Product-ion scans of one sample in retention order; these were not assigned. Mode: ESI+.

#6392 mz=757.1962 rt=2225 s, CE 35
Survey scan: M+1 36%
mz,intensity
287.0967,100

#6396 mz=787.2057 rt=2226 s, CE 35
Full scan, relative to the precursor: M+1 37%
mz,intensity
287.0966,100

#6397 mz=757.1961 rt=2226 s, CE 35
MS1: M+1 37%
mz,intensity
287.0813,100

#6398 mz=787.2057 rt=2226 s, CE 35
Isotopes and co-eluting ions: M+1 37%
mz,intensity
287.1086,100
288.0989,9

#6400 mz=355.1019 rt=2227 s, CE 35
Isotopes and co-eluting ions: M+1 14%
mz,intensity
145.0269,3
162.9712,100
193.0660,7
337.1562,3

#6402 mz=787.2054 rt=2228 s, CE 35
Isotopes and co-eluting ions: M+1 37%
mz,intensity
287.1071,100

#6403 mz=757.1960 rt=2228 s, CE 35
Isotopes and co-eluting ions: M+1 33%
mz,intensity
287.1005,100

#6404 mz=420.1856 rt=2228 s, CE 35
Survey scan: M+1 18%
mz,intensity
132.9586,5
144.9746,2
150.0764,3
160.9785,2
174.9762,3
204.9514,3
217.1416,3
222.9893,53
235.1502,2
241.1404,9
252.8680,10
258.1932,13
258.9217,49
269.7641,2
270.8135,24
276.8453,5
288.0594,6
294.3353,19
295.0975,100
401.1388,3
401.8830,6
402.7512,28

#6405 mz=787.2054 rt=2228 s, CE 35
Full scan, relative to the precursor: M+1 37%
mz,intensity
287.0944,100
288.1145,9

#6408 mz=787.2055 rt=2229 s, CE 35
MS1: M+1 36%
mz,intensity
287.0925,100

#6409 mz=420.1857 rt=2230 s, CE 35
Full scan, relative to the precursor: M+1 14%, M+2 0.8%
mz,intensity
132.9793,6
144.9641,2
149.9836,4
160.8617,2
171.1753,2
174.9676,3
193.0162,1
205.0584,4
217.1506,2
222.9730,51
235.0688,3
241.0655,11
252.8093,9
257.1276,2
270.1138,3
270.8440,24
277.1277,5
288.0324,9
294.3262,22
295.0296,100
385.2836,2
401.3789,4

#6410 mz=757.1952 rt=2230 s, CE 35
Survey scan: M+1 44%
mz,intensity
287.0686,100

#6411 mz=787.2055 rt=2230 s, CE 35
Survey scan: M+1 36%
mz,intensity
287.0911,100
288.0919,13

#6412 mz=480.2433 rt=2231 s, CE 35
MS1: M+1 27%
mz,intensity
169.0058,8
247.1974,7
258.7476,18
264.9953,8
279.1557,15
282.7131,15
295.0402,50
300.1265,10
300.9667,8
317.0701,53
318.1205,100
330.8906,10
375.3132,8
377.1874,8
389.4156,6
403.3526,17
415.2771,8
436.2062,7
441.3407,8
461.4498,25
462.2755,50
463.1611,7

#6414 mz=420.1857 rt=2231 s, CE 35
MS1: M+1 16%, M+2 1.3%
mz,intensity
127.0349,2
132.9863,5
150.0751,4
160.8537,2
175.0440,4
204.9953,5
216.9747,2
222.9586,58
235.0136,3
240.1484,2
240.7951,25
252.0878,1
252.8869,12
257.9842,8
258.8774,55
270.7819,28
277.1036,4
288.0856,7
294.3589,21
294.9736,100
401.4105,2
402.6537,34

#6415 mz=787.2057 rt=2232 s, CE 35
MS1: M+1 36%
mz,intensity
287.0864,100

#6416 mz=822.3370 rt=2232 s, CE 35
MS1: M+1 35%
mz,intensity
289.1694,9
305.3309,8
384.3777,9
394.4629,11
419.3221,10
461.1749,11
465.9319,8
479.4012,7
510.2944,7
539.4895,47
552.2780,17
602.5486,16
642.4676,21
711.6653,13
736.5058,7
739.4691,43
746.5297,19
751.7522,7
757.9578,12
778.5985,7
803.6526,27
811.0267,100

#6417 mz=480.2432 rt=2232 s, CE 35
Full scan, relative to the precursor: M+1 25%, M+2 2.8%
mz,intensity
151.0124,12
258.8820,39
282.9277,43
294.8749,100
317.0044,49
318.1599,90
329.9860,10
331.0102,10
348.2905,10
350.1176,13
418.4217,10
433.6741,20
437.4530,15
442.8651,11
444.4453,11
445.0747,16
461.3240,23
462.2549,93
463.0676,13
468.9018,17
471.0966,29
471.8538,13

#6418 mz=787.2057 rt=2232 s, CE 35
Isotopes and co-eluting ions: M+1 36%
mz,intensity
287.1164,100
288.1097,11

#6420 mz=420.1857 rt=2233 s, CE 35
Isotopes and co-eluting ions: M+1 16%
mz,intensity
126.9498,3
133.0336,7
150.0230,7
160.8118,2
175.0893,3
204.9427,5
217.1447,3
222.9735,57
239.7537,3
240.7760,26
252.8921,8
257.1306,3
258.0757,10
258.7989,54
270.2973,6
270.9763,22
277.0164,4
288.2651,5
294.3548,11
295.0240,100
401.4792,4
402.6737,36

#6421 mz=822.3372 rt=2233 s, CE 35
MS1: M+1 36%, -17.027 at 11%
mz,intensity
271.1066,23
418.8732,24
478.9766,15
593.3671,24
607.5971,18
641.5807,23
642.3319,25
648.1165,14
688.0096,26
690.6499,100
699.5879,18
735.5778,60
747.6814,28
751.4859,23
756.2665,26
776.5049,15
784.8044,84
785.4059,20
786.4022,43
803.4500,40
804.2162,54
808.5333,61

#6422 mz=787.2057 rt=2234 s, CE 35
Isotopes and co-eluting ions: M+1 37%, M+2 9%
mz,intensity
287.0635,100

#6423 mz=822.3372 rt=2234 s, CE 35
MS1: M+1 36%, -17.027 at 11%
mz,intensity
465.2251,33
496.6727,40
527.0985,97
539.5526,42
540.1545,29
591.5134,29
632.8477,35
693.6608,44
719.3672,24
737.4213,74
746.3172,36
747.3309,63
749.5884,37
761.2563,95
773.7635,58
778.0170,34
779.1828,87
787.3456,41
791.2333,56
801.4653,36
805.3434,100
813.8265,51

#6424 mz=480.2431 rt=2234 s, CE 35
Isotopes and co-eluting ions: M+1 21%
mz,intensity
150.9348,18
241.1295,17
247.1242,13
254.8987,23
265.2221,20
278.9641,34
295.2592,55
315.2690,13
317.1147,27
318.2676,32
347.7065,18
377.3936,12
381.0416,13
414.3130,52
435.1666,16
435.9363,21
444.1782,28
445.0674,22
461.4707,32
462.3314,100
463.3380,20
470.9011,39

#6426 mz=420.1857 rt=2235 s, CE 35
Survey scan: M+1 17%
mz,intensity
127.0054,3
132.9730,5
145.0321,2
150.0418,4
160.9695,1
174.9393,3
204.9996,4
216.9632,3
223.0066,43
235.0373,2
240.0985,4
240.9011,20
252.2014,3
253.0269,8
257.1424,3
258.0108,5
258.8695,48
270.7773,26
277.0348,4
288.1346,5
294.9075,100
401.2578,2

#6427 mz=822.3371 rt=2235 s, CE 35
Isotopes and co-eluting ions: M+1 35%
mz,intensity
430.3772,25
483.6743,19
490.5275,27
498.3686,45
509.1853,17
520.6010,64
521.4107,51
557.2966,47
601.9227,43
659.6046,56
689.3345,22
700.6307,20
714.4445,30
738.3172,28
741.0307,64
760.4046,27
761.7216,24
773.7193,70
789.5612,100
790.3372,24
800.8914,48
804.4441,34

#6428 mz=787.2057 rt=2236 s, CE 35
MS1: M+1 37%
mz,intensity
287.0884,100

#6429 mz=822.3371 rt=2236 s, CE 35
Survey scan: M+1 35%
mz,intensity
288.9062,22
313.9906,20
465.2449,19
531.0922,18
561.1003,20
575.4399,25
589.6685,20
608.6182,18
635.4722,18
661.5501,49
665.5342,24
668.0471,16
669.4794,29
673.2222,50
689.6541,20
691.7038,17
737.2961,33
747.4601,23
779.3448,100
786.9984,26
791.6005,28
806.4642,21

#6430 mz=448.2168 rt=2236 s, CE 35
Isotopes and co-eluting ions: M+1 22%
mz,intensity
129.0607,12
131.0539,19
177.1288,8
223.2293,25
240.9805,12
258.9489,26
285.1424,16
295.2256,30
300.3538,9
317.0591,9
325.1479,100
326.1894,38
345.2605,7
347.2601,9
385.2967,9
386.3800,8
403.3689,11
427.1965,20
428.2234,17
429.3828,52
430.4496,17
438.3996,18

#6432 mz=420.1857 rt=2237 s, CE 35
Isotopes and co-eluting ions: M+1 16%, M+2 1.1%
mz,intensity
126.8962,2
132.9024,3
145.0464,2
150.1643,2
174.9458,3
177.0947,2
204.9601,4
223.0528,45
235.0645,2
240.2234,8
240.9705,15
252.9810,9
257.2632,2
258.2704,18
258.9372,44
270.2355,4
270.9455,26
276.9163,4
288.1243,5
294.9442,100
401.6882,4
402.6600,31

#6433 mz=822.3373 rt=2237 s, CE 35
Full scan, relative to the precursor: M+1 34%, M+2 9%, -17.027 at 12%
mz,intensity
465.4056,15
489.2185,50
510.0182,41
521.3212,37
541.7090,13
558.4793,22
625.5007,88
668.5059,45
689.7134,20
690.5906,22
702.1468,90
704.3045,56
715.9393,62
719.4066,15
740.5952,19
746.7089,22
750.6844,39
765.1638,88
778.4131,74
796.2904,58
804.0084,49
807.9272,100

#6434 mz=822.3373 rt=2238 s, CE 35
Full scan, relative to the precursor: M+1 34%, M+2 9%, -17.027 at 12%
mz,intensity
289.3624,10
421.1366,9
457.3484,14
487.5211,16
521.3023,8
575.2984,16
591.7119,13
622.9025,10
639.7526,8
661.2935,16
672.0483,8
689.1322,15
690.6754,25
709.5921,8
715.6155,8
719.3361,19
737.4834,40
779.4486,100
784.9051,8
792.5042,9
801.2867,9
805.3925,59

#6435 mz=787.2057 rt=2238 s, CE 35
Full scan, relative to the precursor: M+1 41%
mz,intensity
287.1210,100

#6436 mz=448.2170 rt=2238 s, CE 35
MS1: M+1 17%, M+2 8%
mz,intensity
128.9102,14
131.1052,20
223.0996,21
240.8148,28
282.9947,15
295.0540,39
301.1586,15
317.0557,14
325.0659,100
326.1270,72
345.1686,15
375.8128,10
381.0429,13
385.3311,33
386.8375,16
399.1693,12
403.2629,13
426.8164,25
427.7841,12
428.4301,26
429.2593,53
430.5029,23

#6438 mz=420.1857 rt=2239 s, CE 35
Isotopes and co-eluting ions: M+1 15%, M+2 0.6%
mz,intensity
127.0149,2
132.9792,6
150.0227,6
174.9954,7
205.0551,5
216.9265,2
222.9595,62
234.9736,2
240.7828,33
252.0838,3
252.8705,9
257.0877,3
258.1503,16
258.9051,53
270.8993,33
276.9553,6
288.0454,6
292.8361,2
295.1194,100
401.2254,3
402.1269,12
402.8231,27

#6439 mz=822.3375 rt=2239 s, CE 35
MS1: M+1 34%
mz,intensity
271.1854,51
273.0747,11
287.2399,32
343.1505,25
346.2952,11
361.1530,28
456.8980,13
521.5591,39
558.2288,75
562.4991,43
617.2819,48
637.6422,45
642.2322,29
660.1240,29
688.4797,17
689.4668,32
704.4810,41
724.6302,10
727.4738,26
734.1411,94
799.4758,100
804.4811,67

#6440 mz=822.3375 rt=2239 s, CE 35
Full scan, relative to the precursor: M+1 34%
mz,intensity
288.2055,11
347.1878,12
475.2314,19
575.1742,16
621.7639,27
643.1077,23
660.3655,18
689.1841,12
691.3582,24
697.6281,22
737.3117,43
746.5317,10
761.3813,10
773.8787,23
776.3214,27
779.3751,100
787.0096,13
791.1039,14
798.7327,23
805.4616,44
806.1203,28
810.8828,39

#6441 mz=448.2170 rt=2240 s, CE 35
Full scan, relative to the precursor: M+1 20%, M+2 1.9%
mz,intensity
128.9949,6
131.0622,13
178.1759,9
194.8584,5
222.9869,9
253.1627,6
259.1039,6
285.1328,9
286.2287,6
294.9929,11
303.3100,11
317.1187,5
325.0891,100
326.2540,23
345.2380,13
385.2140,18
403.3168,9
404.3398,8
427.1242,20
428.1291,10
429.2269,28
430.1483,7

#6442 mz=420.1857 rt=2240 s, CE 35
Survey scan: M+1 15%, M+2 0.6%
mz,intensity
132.8919,3
150.0622,4
159.1605,4
175.1153,15
223.0211,45
224.0872,4
240.7378,26
252.8826,7
257.0407,3
258.7449,46
259.9414,4
270.8816,19
271.8069,3
276.8477,5
288.1414,7
289.1830,21
294.8770,100
295.9809,10
401.7162,5
402.7509,33
403.3636,9
404.0635,6

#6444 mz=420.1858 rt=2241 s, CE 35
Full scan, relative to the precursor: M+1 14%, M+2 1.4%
mz,intensity
115.0319,2
126.9994,2
133.0366,6
150.0724,4
159.1107,1
161.0175,1
175.0129,4
205.0721,6
223.0888,54
235.1713,2
239.8583,4
240.7770,18
252.8446,8
257.1675,3
258.9714,35
271.0518,19
276.9748,7
288.0853,7
294.8934,100
401.0515,1
401.9601,4
402.7707,22

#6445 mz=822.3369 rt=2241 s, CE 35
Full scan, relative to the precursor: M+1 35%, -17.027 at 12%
mz,intensity
390.2972,13
409.4062,40
418.8941,17
515.4600,20
538.9688,49
553.1335,15
555.7476,12
591.0402,18
601.8095,19
603.8837,61
645.2122,57
689.2560,41
690.5594,54
703.6780,21
704.3234,40
705.2130,13
760.4275,30
761.9058,16
782.8456,100
794.3978,29
803.4552,29
804.6191,40

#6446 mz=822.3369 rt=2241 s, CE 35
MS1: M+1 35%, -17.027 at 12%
mz,intensity
271.1604,12
289.0536,21
300.9165,8
347.4166,11
357.0536,10
403.2719,9
463.3113,8
510.2326,11
621.3181,10
630.6792,9
643.2534,8
674.5263,10
693.3265,12
737.5705,43
748.1818,18
752.0609,35
761.4609,30
764.9644,8
769.1544,13
779.2243,100
784.3411,18
805.3004,39

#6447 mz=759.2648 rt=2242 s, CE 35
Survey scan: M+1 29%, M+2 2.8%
mz,intensity
222.9570,4
242.0961,5
277.1472,7
287.2096,100
288.1323,72
289.1793,23
330.2015,7
450.3232,5
511.2054,5
597.2045,6
639.6527,4
661.3777,8
669.4988,9
685.4308,4
697.3730,5
714.4837,7
715.4407,4
740.3923,4
741.2687,14
745.3377,9
747.3379,11
748.7653,5

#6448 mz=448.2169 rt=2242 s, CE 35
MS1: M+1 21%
mz,intensity
128.9287,15
130.9947,19
178.0266,14
222.9385,13
241.0446,13
252.8192,9
258.7480,16
285.1645,19
295.0720,27
303.1932,18
324.9228,100
326.1508,33
345.3022,17
382.2138,9
385.1574,33
386.2901,15
387.2800,11
426.9821,9
428.7718,28
429.4477,40
430.3888,18
439.3218,17

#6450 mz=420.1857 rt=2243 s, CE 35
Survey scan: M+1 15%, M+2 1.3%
mz,intensity
126.9988,2
132.9570,4
144.9304,2
150.0078,2
159.1376,1
160.9196,2
175.0921,2
204.9122,4
217.0064,2
222.9453,44
235.1052,3
240.7627,27
253.0749,7
258.1620,20
258.8389,40
270.9669,23
276.8241,5
288.0698,6
294.9344,100

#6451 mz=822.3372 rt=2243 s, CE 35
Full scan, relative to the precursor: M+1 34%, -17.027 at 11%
mz,intensity
307.0609,10
317.9780,12
419.9003,24
459.2236,17
485.1198,17
579.0574,46
623.4977,37
645.3780,9
659.3741,100
660.4724,60
702.2515,69
727.7151,49
743.3519,45
745.6518,35
746.7753,34
760.4214,31
765.6519,21
770.7031,60
778.6759,32
779.9888,66
791.2595,94
804.0451,46

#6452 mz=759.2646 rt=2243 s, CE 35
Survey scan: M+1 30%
mz,intensity
287.1252,100
288.0329,47
289.0110,35
302.0552,5
306.9235,5
399.3031,5
468.9720,7
471.5293,5
501.3966,5
543.2231,6
582.2648,22
590.0933,4
593.4428,6
595.3373,10
627.3265,5
635.9788,5
637.4117,21
639.3934,7
715.4202,7
738.2654,12
740.5919,5
741.4468,17

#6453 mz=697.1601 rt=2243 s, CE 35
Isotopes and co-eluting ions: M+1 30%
mz,intensity
287.0801,100
311.1132,1
329.2625,6
395.1606,1
431.1823,2
449.0825,58
517.2378,7
535.0914,18

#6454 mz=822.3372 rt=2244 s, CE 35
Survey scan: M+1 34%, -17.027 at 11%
mz,intensity
279.1915,11
345.3974,8
347.3044,8
415.3900,10
419.7017,15
421.2409,11
499.2137,12
510.5143,13
575.4313,18
590.6808,15
593.3127,13
611.2280,9
612.2353,8
623.0629,12
661.4794,27
683.4872,11
697.4906,9
701.6373,22
737.3953,20
779.2864,100
799.0379,20
805.1171,56

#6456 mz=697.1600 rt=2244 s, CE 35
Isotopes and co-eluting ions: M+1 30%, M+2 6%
mz,intensity
287.1066,100
329.1580,7
395.2363,2
431.1724,2
449.0855,59
517.2595,6
535.1077,17

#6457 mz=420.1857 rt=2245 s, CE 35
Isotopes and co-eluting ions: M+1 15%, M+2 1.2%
mz,intensity
126.9506,3
133.0502,5
144.9842,2
150.0094,6
160.9472,2
175.0977,5
205.0091,4
217.0740,3
223.0508,60
240.2907,5
240.9925,16
252.9778,8
257.9725,5
258.7573,56
270.3011,5
270.9229,22
277.0114,6
288.0716,8
294.2034,14
295.0586,100
401.6973,5
402.6757,29

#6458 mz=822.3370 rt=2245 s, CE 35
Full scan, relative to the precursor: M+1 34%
mz,intensity
286.2612,10
300.1254,10
306.2985,13
484.3372,17
493.1572,22
573.4973,32
627.8203,36
631.6794,10
639.3201,17
645.4209,14
646.5981,19
656.9507,16
660.4554,14
690.6584,19
709.1188,19
727.6479,26
728.5541,14
736.6206,10
745.3611,100
746.4705,49
778.4037,18
804.5129,60

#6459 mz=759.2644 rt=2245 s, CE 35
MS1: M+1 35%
mz,intensity
287.2908,100
288.1678,48
289.1528,46
421.2350,2
439.2573,2
482.7687,4
489.3123,5
575.4073,3
578.1611,5
596.6868,13
597.7448,9
601.7792,2
621.4481,2
637.5825,10
643.3257,3
655.1844,9
665.4340,5
685.4351,10
714.9979,28
715.7671,2
741.5526,34
749.5938,6

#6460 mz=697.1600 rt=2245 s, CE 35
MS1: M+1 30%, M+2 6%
mz,intensity
287.1205,100
288.1824,3
329.1318,7
395.2550,1
431.2343,2
449.1081,60
450.1505,3
499.2452,1
517.1842,7
535.0762,23
536.2052,1

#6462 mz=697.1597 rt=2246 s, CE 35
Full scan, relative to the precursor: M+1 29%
mz,intensity
287.0782,100
329.1250,8
395.2411,1
431.2415,2
449.1819,57
499.1832,1
517.2394,6
535.1485,20

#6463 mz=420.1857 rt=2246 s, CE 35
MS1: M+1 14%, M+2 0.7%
mz,intensity
126.9299,2
132.9274,6
145.0271,2
149.9906,5
161.0303,2
175.0912,4
205.0817,5
216.9513,3
222.9959,56
235.0037,2
239.2399,1
240.7358,25
252.1752,1
252.9544,8
257.8434,8
258.8372,60
270.3260,8
270.9823,20
277.0328,4
288.0690,8
294.3215,19
294.9865,100

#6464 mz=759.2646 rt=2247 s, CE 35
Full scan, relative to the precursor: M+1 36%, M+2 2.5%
mz,intensity
287.1483,58
288.2213,100
289.2657,27
303.1912,10
355.1140,10
405.2463,18
453.5299,12
457.0908,10
477.3879,11
564.8942,8
582.4445,9
596.2133,14
607.5601,11
611.4856,9
627.1824,14
644.9476,7
660.7215,30
667.7636,18
698.5056,9
720.7286,11
742.1763,13
749.6076,11

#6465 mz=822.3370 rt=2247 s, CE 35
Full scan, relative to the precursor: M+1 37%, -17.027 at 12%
mz,intensity
376.4152,6
459.2171,6
470.1182,5
538.0495,6
550.3832,6
573.3991,25
574.3086,7
609.1357,7
645.3824,28
646.6005,13
683.6817,6
709.9139,9
710.6356,6
718.6169,11
727.4998,57
728.4532,27
745.5682,100
746.5683,21
753.3298,14
766.4630,7
778.3206,9
784.1713,6

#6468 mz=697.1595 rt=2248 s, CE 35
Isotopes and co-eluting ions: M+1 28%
mz,intensity
287.0753,100
329.2034,6
395.2324,1
431.2795,3
449.1277,59
499.2383,1
517.1552,7
535.0745,18

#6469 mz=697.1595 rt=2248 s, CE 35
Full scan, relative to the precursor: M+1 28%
mz,intensity
287.1162,100
288.2030,6
329.1512,7
395.1555,1
431.1837,1
449.1075,55
450.2596,5
517.1533,7
535.1130,21
536.1973,2

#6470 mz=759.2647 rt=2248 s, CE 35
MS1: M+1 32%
mz,intensity
249.2626,9
287.0584,52
288.0401,100
289.1724,21
361.3968,15
364.2428,31
441.4301,29
571.2659,26
597.0507,30
597.6870,30
620.3944,28
624.0692,10
629.5656,9
642.2831,19
683.7299,19
689.9203,71
699.2054,10
709.5251,86
714.6108,9
715.4797,16
740.0225,33
741.2916,85

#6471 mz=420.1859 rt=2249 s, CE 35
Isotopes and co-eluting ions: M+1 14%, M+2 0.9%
mz,intensity
126.9830,2
132.9812,5
145.0303,3
150.1499,5
161.0572,2
169.0694,1
175.0602,4
204.9571,5
211.1255,1
217.0407,1
223.0534,49
235.0263,3
252.9647,8
258.0539,15
258.9348,45
270.2175,4
270.9233,22
277.1041,3
288.2028,7
293.3337,1
294.8757,100
402.6842,32

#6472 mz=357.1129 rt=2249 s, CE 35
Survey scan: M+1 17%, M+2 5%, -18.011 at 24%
mz,intensity
321.1377,21
339.0355,100

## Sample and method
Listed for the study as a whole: Petroselinum crispum, blank sample
Instrument: LTQ-FT (Thermo Fisher Scientific)
Sample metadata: cultivar: Paramount; treatment: cultivation shelf grown, 15N labeled; tissue: shoot; organism: Petroselinum crispum
Study: LC-MS analysis of parsley
